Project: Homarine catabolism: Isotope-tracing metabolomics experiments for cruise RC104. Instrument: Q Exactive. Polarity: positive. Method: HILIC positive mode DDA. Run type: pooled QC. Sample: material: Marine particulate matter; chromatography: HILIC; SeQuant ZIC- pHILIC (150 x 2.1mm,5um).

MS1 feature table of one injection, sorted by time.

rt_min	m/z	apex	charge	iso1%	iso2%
23.79	142.0054	1.9e4	-	-	-
23.79	166.0133	1.7e4	-	-	-
23.79	101.0349	1.3e4	-	-	-
23.81	260.9118	5.7e4	-	-	-
23.81	222.9524	3.8e4	-	-	-
23.81	178.9626	3.7e4	-	-	-
23.81	141.9960	3.0e4	-	-	-
23.81	180.9895	2.2e4	-	-	-
23.81	170.0268	1.9e4	-	-	-
23.81	112.0872	1.6e4	-	-	-
23.81	118.1227	1.4e4	-	-	-
23.81	109.0763	1.4e4	-	-	-
23.83	160.0227	3.1e4	-	-	-
23.83	245.9351	3.1e4	-	-	-
23.83	261.9459	2.6e4	-	-	-
23.83	572.8050	2.3e4	-	-	-
23.83	245.9683	2.0e4	-	-	-
23.83	214.9018	1.8e4	-	-	-
23.83	114.1045	1.6e4	-	-	-
23.83	366.8759	8.9e3	-	-	-
23.85	165.0303	4.2e4	-	-	-
23.85	246.9318	2.7e4	-	-	-
23.85	196.9731	2.1e4	-	-	-
23.85	418.8675	2.1e4	-	-	-
23.85	223.9532	1.4e4	-	-	-
23.85	264.9335	1.3e4	-	-	-
23.85	96.0448	1.3e4	-	-	-
23.87	128.9783	4.5e4	-	-	-
23.87	288.9241	4.5e4	-	-	-
23.87	218.9551	4.2e4	-	-	-
23.87	62.9791	3.6e4	-	-	-
23.87	179.0102	3.4e4	-	-	-
23.87	110.0715	2.9e4	-	-	-
23.87	136.0215	2.5e4	-	-	-
23.87	102.0553	1.7e4	-	-	-
23.87	142.9962	1.3e4	-	-	-
23.89	416.8699	5.8e4	-	-	-
23.89	105.0450	3.5e4	-	-	-
23.89	214.0693	3.3e4	-	-	-
23.89	376.8776	3.2e4	-	-	-
23.89	167.0098	2.4e4	-	-	-
23.89	528.8492	2.0e4	-	-	-
23.89	89.0714	1.9e4	-	-	-
23.90	350.8984	6.1e4	-	-	-
23.90	98.9907	5.1e4	-	-	-
23.90	326.8834	4.2e4	-	-	-
23.90	131.1179	3.4e4	-	-	-
23.90	310.9059	3.3e4	-	-	-
23.90	300.9043	2.6e4	-	-	-
23.90	360.8834	2.6e4	-	-	-
23.90	114.9680	2.2e4	-	-	-
23.90	97.0845	2.0e4	-	-	-
23.90	166.9219	1.8e4	-	-	-
23.90	131.0815	1.7e4	-	-	-
23.90	116.0708	1.6e4	-	-	-
23.90	226.0529	1.5e4	-	-	-
23.93	180.9395	5.8e4	-	-	-
23.93	294.9121	4.7e4	-	-	-
23.93	164.0335	3.2e4	-	-	-
23.93	123.9856	2.2e4	-	-	-
23.93	304.2478	2.2e4	-	-	-
23.93	654.7777	1.8e4	-	-	-
23.94	134.1175	5.0e4	-	-	-
23.94	95.5459	3.2e4	-	-	-
23.94	78.9562	3.0e4	-	-	-
23.94	250.9328	2.7e4	-	-	-
23.94	276.1956	2.0e4	-	-	-
23.94	103.5507	1.8e4	-	-	-
23.94	188.9788	1.7e4	-	-	-
23.96	83.0380	6.4e4	-	-	-
23.96	486.8519	5.7e4	-	-	-
23.96	125.0710	3.6e4	-	-	-
23.96	286.9241	3.4e4	-	-	-
23.96	138.9827	2.9e4	-	-	-
23.96	352.8958	1.7e4	-	-	-
23.99	548.8138	3.4e4	-	-	-
23.99	285.9275	3.4e4	-	-	-
23.99	84.9641	2.8e4	-	-	-
23.99	205.9348	2.6e4	-	-	-
23.99	213.2814	1.7e4	-	-	-
24.01	215.0865	6.0e4	-	-	-
24.01	188.9481	4.5e4	-	-	-
24.01	77.0392	4.2e4	-	-	-
24.01	696.8173	3.9e4	-	-	-
24.01	140.0818	3.7e4	-	-	-
24.01	227.9399	3.1e4	-	-	-
24.01	162.9994	2.9e4	-	-	-
24.01	142.0038	2.7e4	-	-	-
24.02	126.1027	5.0e4	-	-	-
24.02	404.8862	4.5e4	-	-	-
24.02	245.9272	2.8e4	-	-	-
24.02	286.9273	2.8e4	-	-	-
24.02	206.9144	2.5e4	-	-	-
24.02	123.6679	2.4e4	-	-	-
24.02	608.7937	2.2e4	-	-	-
24.04	123.0097	4.8e4	-	-	-
24.04	312.9072	3.8e4	-	-	-
24.04	480.8474	3.5e4	-	-	-
24.04	60.0644	2.2e4	-	-	-
24.05	128.8167	6.9e4	-	-	-
